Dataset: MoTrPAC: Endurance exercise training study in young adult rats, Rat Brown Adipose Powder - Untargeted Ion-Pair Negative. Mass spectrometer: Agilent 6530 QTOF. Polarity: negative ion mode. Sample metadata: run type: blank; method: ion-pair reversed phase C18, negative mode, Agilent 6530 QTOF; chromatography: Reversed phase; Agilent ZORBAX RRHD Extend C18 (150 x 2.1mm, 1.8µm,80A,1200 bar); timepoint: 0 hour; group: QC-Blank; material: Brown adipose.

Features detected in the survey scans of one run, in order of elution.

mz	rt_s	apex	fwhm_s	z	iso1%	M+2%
409.008	181	3.0e3	10	-	-	-
211.064	181	2.2e3	8	-	-	-
307.019	181	1.7e3	9	-	-	-
504.961	182	2.0e3	4	-	-	-
502.969	182	1.6e3	9	-	-	-
100.933	184	1.4e3	73	-	-	-
296.095	185	1.5e3	10	-	-	-
638.888	185	1.4e3	18	-	-	-
458.923	187	1.8e3	40	-	-	-
218.854	187	1.5e3	30	-	-	-
358.946	188	3.9e3	16	-	-	-
632.877	189	1.4e3	8	-	-	-
235.978	189	1.3e3	22	-	-	-
212.913	189	1.3e3	15	-	-	-
492.851	189	1.2e3	15	-	-	-
276.941	190	3.5e3	16	-	-	-
558.958	190	2.4e3	21	-	-	-
447.918	190	1.7e3	14	-	-	-
574.827	190	1.3e3	9	-	-	-
376.919	191	2.3e3	23	-	-	-
652.841	191	1.3e3	6	-	-	-
393.966	191	1.2e3	18	-	-	-
440.960	192	2.5e3	15	-	-	-
572.838	192	1.7e3	7	-	-	-
392.876	192	1.2e3	15	-	-	-
616.922	193	2.5e3	22	-	-	-
472.861	193	1.7e3	17	-	-	-
413.985	193	1.3e3	10	-	-	-
656.951	194	2.1e3	22	-	-	-
554.872	194	1.9e3	28	-	-	-
370.922	194	1.8e3	11	-	-	-
573.964	194	1.3e3	21	-	-	-
458.922	195	1.7e3	21	-	-	-
134.895	195	1.3e3	13	-	-	-
732.933	195	1.3e3	20	-	-	-
368.922	196	2.3e3	25	-	-	-
474.877	197	1.4e3	12	-	-	-
512.939	197	1.3e3	11	-	-	-
630.868	197	1.2e3	11	-	-	-
522.964	198	1.8e3	12	-	-	-
374.925	199	1.8e3	24	-	-	-
528.905	199	1.7e3	81	-	-	-
374.891	199	1.3e3	13	-	-	-
372.892	199	1.3e3	14	-	-	-
660.924	199	1.2e3	15	-	-	-
568.923	200	1.5e3	14	-	-	-
449.908	200	1.4e3	11	-	-	-
716.940	200	1.3e3	8	-	-	-
349.938	200	1.3e3	6	-	-	-
452.916	201	2.1e3	29	-	-	-
436.948	202	1.7e3	16	-	-	-
574.956	203	3.0e3	6	-	-	-
578.930	203	1.6e3	23	-	-	-
442.970	203	1.3e3	39	-	-	-
258.991	203	1.3e3	41	-	-	-
608.907	203	1.2e3	36	-	-	-
604.974	204	1.3e3	45	-	-	-
594.935	205	1.8e3	20	-	-	-
370.914	205	1.8e3	6	-	-	-
251.973	205	1.4e3	15	-	-	-
316.866	205	1.2e3	28	-	-	-
558.952	206	2.3e3	17	-	-	-
716.920	206	1.4e3	8	-	-	-
202.987	206	1.4e3	33	-	-	-
464.986	206	1.3e3	25	-	-	-
607.904	206	1.2e3	26	-	-	-
496.877	207	1.3e3	14	-	-	-
638.870	207	1.2e3	10	-	-	-
440.968	209	2.6e3	52	-	-	-
358.961	209	1.5e3	13	-	-	-
553.940	210	1.5e3	29	-	-	-
560.940	210	1.3e3	12	-	-	-
374.891	210	1.2e3	20	-	-	-
616.926	211	2.2e3	19	-	-	-
502.937	211	1.5e3	29	-	-	-
716.938	211	1.2e3	20	-	-	-
729.895	211	1.2e3	14	-	-	-
650.925	212	1.3e3	14	-	-	-
710.888	212	1.2e3	17	-	-	-
536.914	213	2.1e3	47	-	-	-
593.948	213	1.5e3	19	-	-	-
652.919	213	1.3e3	11	-	-	-
399.982	213	1.2e3	7	-	-	-
368.918	214	1.7e3	19	-	-	-
525.901	214	1.4e3	26	-	-	-
460.910	214	1.2e3	15	-	-	-
622.973	215	1.5e3	45	-	-	-
734.911	215	1.4e3	20	-	-	-
431.943	216	1.4e3	20	-	-	-
636.875	216	1.3e3	9	-	-	-
707.871	216	1.2e3	10	-	-	-
471.935	216	1.2e3	17	-	-	-
618.919	217	2.5e3	14	-	-	-
532.916	217	1.6e3	17	-	-	-
472.863	217	1.6e3	20	-	-	-
554.867	217	1.6e3	10	-	-	-
628.877	217	1.2e3	14	-	-	-
352.947	218	2.0e3	55	-	-	-
572.837	218	1.8e3	15	-	-	-
474.857	218	1.7e3	13	-	-	-
614.927	218	1.3e3	10	-	-	-
700.927	218	1.3e3	20	-	-	-
638.883	218	1.3e3	22	-	-	-
605.909	219	1.8e3	14	-	-	-
578.916	219	1.6e3	13	-	-	-
612.908	219	1.5e3	61	-	-	-
656.948	220	2.2e3	19	-	-	-
436.950	221	2.0e3	19	-	-	-
522.970	221	1.9e3	23	-	-	-
540.970	221	1.6e3	36	-	-	-
497.981	221	1.6e3	86	-	-	-
712.881	221	1.3e3	12	-	-	-
634.874	221	1.3e3	9	-	-	-
615.947	221	1.3e3	30	-	-	-
710.874	221	1.2e3	21	-	-	-
708.887	221	1.2e3	7	-	-	-
556.874	222	1.5e3	14	-	-	-
687.909	222	1.3e3	39	-	-	-
292.992	222	1.2e3	11	-	-	-
331.034	225	1.8e3	7	-	-	-
199.851	226	2.0e3	44	-	-	-
114.934	226	1.3e3	7	-	-	-
424.993	226	1.3e3	6	-	-	-
413.038	226	1.2e3	7	-	-	-
716.883	228	1.4e3	11	-	-	-
602.948	228	1.3e3	4	-	-	-
550.962	229	1.2e3	5	-	-	-
533.946	229	1.2e3	4	-	-	-
614.915	230	1.6e3	28	-	-	-
496.873	230	1.2e3	17	-	-	-
534.922	231	2.5e3	75	-	-	-
634.931	231	1.5e3	21	-	-	-
454.907	231	1.3e3	17	-	-	-
675.952	231	1.2e3	10	-	-	-
774.921	231	1.2e3	9	-	-	-
392.855	232	1.4e3	32	-	-	-
700.921	232	1.3e3	13	-	-	-
610.915	233	1.7e3	11	-	-	-
716.938	233	1.2e3	6	-	-	-
694.911	234	1.7e3	33	-	-	-
628.873	234	1.6e3	61	-	-	-
390.863	234	1.5e3	11	-	-	-
610.909	235	1.6e3	25	-	-	-
571.911	235	1.2e3	20	-	-	-
634.880	236	1.6e3	9	-	-	-
368.923	237	2.4e3	92	-	-	-
305.023	237	1.8e3	54	-	-	-
436.949	237	1.7e3	18	-	-	-
586.933	237	1.4e3	17	-	-	-
613.913	237	1.3e3	9	-	-	-
708.883	237	1.3e3	10	-	-	-
585.848	237	1.2e3	8	-	-	-
368.920	238	1.9e3	7	-	-	-
621.001	238	1.5e3	30	-	-	-
698.930	238	1.4e3	29	-	-	-
574.950	239	3.5e3	115	-	-	-
552.889	239	2.0e3	23	-	-	-
449.914	239	1.5e3	39	-	-	-
470.879	239	1.5e3	18	-	-	-
696.904	239	1.3e3	15	-	-	-
450.920	240	2.1e3	23	-	-	-
626.874	240	1.5e3	19	-	-	-
472.864	241	2.2e3	53	-	-	-
716.929	241	1.5e3	7	-	-	-
415.979	241	1.5e3	50	-	-	-
689.905	241	1.4e3	18	-	-	-
756.947	241	1.3e3	29	-	-	-
366.922	241	1.2e3	19	-	-	-
134.894	242	2.2e3	26	-	-	-
816.928	242	1.3e3	11	-	-	-
552.884	243	1.6e3	48	-	-	-
331.981	243	1.6e3	9	-	-	-
587.002	243	1.5e3	70	-	-	-
525.896	243	1.5e3	12	-	-	-
662.988	243	1.3e3	70	-	-	-
531.982	244	1.6e3	11	-	-	-
605.798	244	1.5e3	32	-	-	-
574.837	244	1.4e3	15	-	-	-
700.930	244	1.3e3	7	-	-	-
636.882	244	1.3e3	26	-	-	-
565.891	244	1.3e3	36	-	-	-
776.915	244	1.2e3	12	-	-	-
714.881	244	1.2e3	11	-	-	-
532.921	245	2.2e3	44	-	-	-
613.922	245	1.6e3	9	-	-	-
601.822	245	1.2e3	13	-	-	-
652.920	246	2.0e3	19	-	-	-
394.962	247	2.6e3	10	-	-	-
656.949	247	2.3e3	36	-	-	-
390.964	247	2.0e3	117	-	-	-
692.917	247	1.7e3	29	-	-	-
570.838	247	1.3e3	15	-	-	-
412.933	248	2.7e3	60	-	-	-
680.960	248	1.9e3	38	-	-	-
600.951	248	1.7e3	9	-	-	-
374.926	248	1.7e3	23	-	-	-
734.918	248	1.4e3	10	-	-	-
632.884	249	1.6e3	25	-	-	-
505.870	249	1.5e3	67	-	-	-
432.949	249	1.4e3	38	-	-	-
433.938	249	1.3e3	7	-	-	-
505.935	249	1.3e3	15	-	-	-
655.968	249	1.3e3	21	-	-	-
722.959	249	1.3e3	4	-	-	-
654.851	249	1.2e3	5	-	-	-
660.931	249	1.2e3	16	-	-	-
732.931	250	1.7e3	76	-	-	-
452.920	250	1.7e3	58	-	-	-
608.910	250	1.4e3	26	-	-	-
289.882	250	1.3e3	20	-	-	-
614.982	250	1.2e3	30	-	-	-
669.930	250	1.2e3	16	-	-	-
811.901	250	1.2e3	25	-	-	-
580.986	251	2.6e3	30	-	-	-
558.964	251	2.4e3	64	-	-	-
607.903	251	2.0e3	30	-	-	-
612.912	251	1.7e3	11	-	-	-
650.929	251	1.7e3	73	-	-	-
707.872	251	1.3e3	35	-	-	-
512.941	251	1.2e3	11	-	-	-
816.920	251	1.2e3	21	-	-	-
714.959	252	2.1e3	65	-	-	-
626.881	252	1.5e3	10	-	-	-
652.927	252	1.3e3	17	-	-	-
552.893	252	1.3e3	9	-	-	-
575.945	252	1.3e3	42	-	-	-
749.857	252	1.3e3	16	-	-	-
475.969	253	1.5e3	41	-	-	-
514.954	253	1.5e3	51	-	-	-
629.922	253	1.5e3	14	-	-	-
633.950	253	1.5e3	13	-	-	-
668.934	253	1.4e3	13	-	-	-
640.965	253	1.4e3	48	-	-	-
553.938	253	1.4e3	54	-	-	-
594.939	253	1.3e3	39	-	-	-
658.941	254	1.9e3	60	-	-	-
571.912	254	1.8e3	16	-	-	-
613.916	254	1.6e3	15	-	-	-
640.959	254	1.6e3	25	-	-	-
774.917	254	1.4e3	20	-	-	-
480.881	254	1.2e3	21	-	-	-
471.937	255	1.7e3	105	-	-	-
647.896	255	1.5e3	15	-	-	-
556.867	255	1.4e3	8	-	-	-
695.916	255	1.3e3	9	-	-	-
698.940	255	1.2e3	7	-	-	-
665.855	256	1.7e3	43	-	-	-
769.912	256	1.6e3	48	-	-	-
536.915	256	1.6e3	31	-	-	-
614.913	256	1.3e3	6	-	-	-
694.906	256	1.3e3	11	-	-	-
683.822	256	1.2e3	9	-	-	-
370.921	257	1.8e3	66	-	-	-
363.921	257	1.5e3	43	-	-	-
711.923	257	1.4e3	30	-	-	-
230.870	258	1.3e3	12	-	-	-
470.880	258	1.2e3	10	-	-	-
234.012	259	1.8e3	6	-	-	-
632.956	259	1.5e3	37	-	-	-
484.905	262	1.4e3	13	-	-	-
449.913	263	1.6e3	17	-	-	-
462.925	265	1.6e3	26	-	-	-
372.888	265	1.4e3	14	-	-	-
732.922	265	1.4e3	9	-	-	-
370.917	265	1.3e3	9	-	-	-
492.944	266	2.6e3	100	-	-	-
747.859	266	1.4e3	40	-	-	-
587.937	267	1.8e3	107	-	-	-
530.923	267	1.8e3	24	-	-	-
630.873	267	1.5e3	11	-	-	-
652.916	267	1.4e3	9	-	-	-
398.878	267	1.3e3	11	-	-	-
668.931	267	1.3e3	10	-	-	-
608.908	268	1.6e3	57	-	-	-
689.903	268	1.5e3	27	-	-	-
407.855	268	1.5e3	17	-	-	-
450.917	268	1.3e3	21	-	-	-
536.915	269	1.6e3	14	-	-	-
378.904	269	1.4e3	20	-	-	-
407.905	269	1.3e3	15	-	-	-
218.006	270	1.4e3	68	-	-	-
633.953	270	1.3e3	7	-	-	-
512.939	270	1.2e3	17	-	-	-
610.908	271	2.2e3	22	-	-	-
734.922	271	1.8e3	35	-	-	-
634.884	271	1.6e3	16	-	-	-
634.945	271	1.5e3	25	-	-	-
612.918	271	1.5e3	11	-	-	-
489.901	271	1.4e3	18	-	-	-
550.887	272	2.0e3	56	-	-	-
744.921	272	1.3e3	33	-	-	-
626.869	272	1.2e3	14	-	-	-
432.949	272	1.2e3	11	-	-	-
605.910	273	2.8e3	110	-	-	-
431.943	273	2.0e3	81	-	-	-
523.906	273	1.7e3	77	-	-	-
202.987	273	1.6e3	19	-	-	-
554.968	273	1.5e3	20	-	-	-
693.925	273	1.5e3	63	-	-	-
583.852	273	1.5e3	22	-	-	-
587.002	273	1.5e3	17	-	-	-
636.876	273	1.4e3	14	-	-	-
752.899	273	1.3e3	14	-	-	-
653.917	273	1.3e3	13	-	-	-
366.923	273	1.2e3	17	-	-	-
349.939	274	1.9e3	101	-	-	-
585.841	274	1.5e3	15	-	-	-
662.924	274	1.4e3	38	-	-	-
173.014	274	1.4e3	13	-	-	-
490.831	274	1.3e3	49	-	-	-
251.975	275	2.0e3	41	-	-	-
532.917	275	2.0e3	10	-	-	-
629.910	275	1.7e3	7	-	-	-
371.886	275	1.5e3	48	-	-	-
562.882	275	1.3e3	20	-	-	-
603.807	275	1.2e3	12	-	-	-
468.883	275	1.2e3	16	-	-	-
687.911	276	2.6e3	69	-	-	-
331.981	276	1.9e3	78	-	-	-
472.966	276	1.8e3	79	-	-	-
614.920	276	1.3e3	15	-	-	-
712.873	276	1.2e3	15	-	-	-
554.871	277	2.1e3	76	-	-	-
616.927	277	1.7e3	18	-	-	-
527.922	277	1.7e3	11	-	-	-
694.912	277	1.5e3	40	-	-	-
393.966	277	1.2e3	55	-	-	-
353.962	278	2.6e3	75	-	-	-
289.883	278	1.7e3	52	-	-	-
481.987	278	1.6e3	21	-	-	-
235.979	278	1.4e3	25	-	-	-
581.858	278	1.3e3	9	-	-	-
720.976	278	1.2e3	27	-	-	-
525.900	279	1.9e3	37	-	-	-
647.892	279	1.8e3	28	-	-	-
507.927	280	2.0e3	82	-	-	-
729.898	280	1.6e3	61	-	-	-
230.870	280	1.3e3	20	-	-	-
593.953	281	2.6e3	64	-	-	-
346.055	281	1.7e3	7	-	-	-
656.945	281	1.6e3	14	-	-	-
374.926	281	1.2e3	47	-	-	-
413.094	282	2.9e3	8	-	-	-
387.024	282	1.6e3	16	-	-	-
423.866	282	1.4e3	72	-	-	-
331.091	283	3.1e3	8	-	-	-
173.102	283	1.7e3	5	-	-	-
255.105	283	1.5e3	8	-	-	-
349.063	283	1.3e3	6	-	-	-
431.067	284	1.8e3	7	-	-	-
698.931	284	1.4e3	45	-	-	-
495.095	284	1.3e3	6	-	-	-
635.941	285	1.4e3	46	-	-	-
303.901	285	1.2e3	7	-	-	-
669.936	286	1.7e3	66	-	-	-
513.943	286	1.4e3	17	-	-	-
586.939	286	1.3e3	16	-	-	-
675.951	287	2.0e3	41	-	-	-
689.903	287	1.5e3	6	-	-	-
632.890	287	1.4e3	8	-	-	-
390.859	288	2.2e3	55	-	-	-
705.880	288	1.7e3	15	-	-	-
553.939	288	1.6e3	12	-	-	-
652.920	288	1.5e3	22	-	-	-
823.850	288	1.3e3	13	-	-	-
570.920	288	1.3e3	10	-	-	-
443.817	288	1.2e3	27	-	-	-
656.954	289	1.8e3	38	-	-	-
707.880	289	1.8e3	18	-	-	-
363.922	289	1.7e3	13	-	-	-
690.910	289	1.4e3	21	-	-	-
446.903	289	1.4e3	8	-	-	-
445.815	289	1.3e3	27	-	-	-
510.938	290	1.8e3	15	-	-	-
572.835	290	1.6e3	23	-	-	-
156.945	290	1.3e3	21	-	-	-
653.917	290	1.3e3	14	-	-	-
372.888	290	1.3e3	14	-	-	-
428.933	290	1.2e3	16	-	-	-
638.873	290	1.2e3	7	-	-	-
352.948	291	1.7e3	75	-	-	-
631.955	291	1.7e3	99	-	-	-
609.923	291	1.4e3	10	-	-	-
811.901	292	1.5e3	13	-	-	-
612.910	292	1.5e3	18	-	-	-
513.950	292	1.3e3	7	-	-	-
571.904	292	1.3e3	16	-	-	-
435.965	293	3.6e3	79	-	-	-
611.924	293	3.0e3	91	-	-	-
603.809	293	1.6e3	15	-	-	-
805.879	293	1.4e3	18	-	-	-
634.884	293	1.3e3	9	-	-	-
443.895	293	1.2e3	41	-	-	-
489.906	293	1.2e3	12	-	-	-
159.940	294	3.3e3	52	-	-	-
632.956	294	1.7e3	57	-	-	-
450.921	294	1.6e3	43	-	-	-
432.950	294	1.6e3	13	-	-	-
734.913	294	1.4e3	17	-	-	-
408.831	294	1.3e3	29	-	-	-
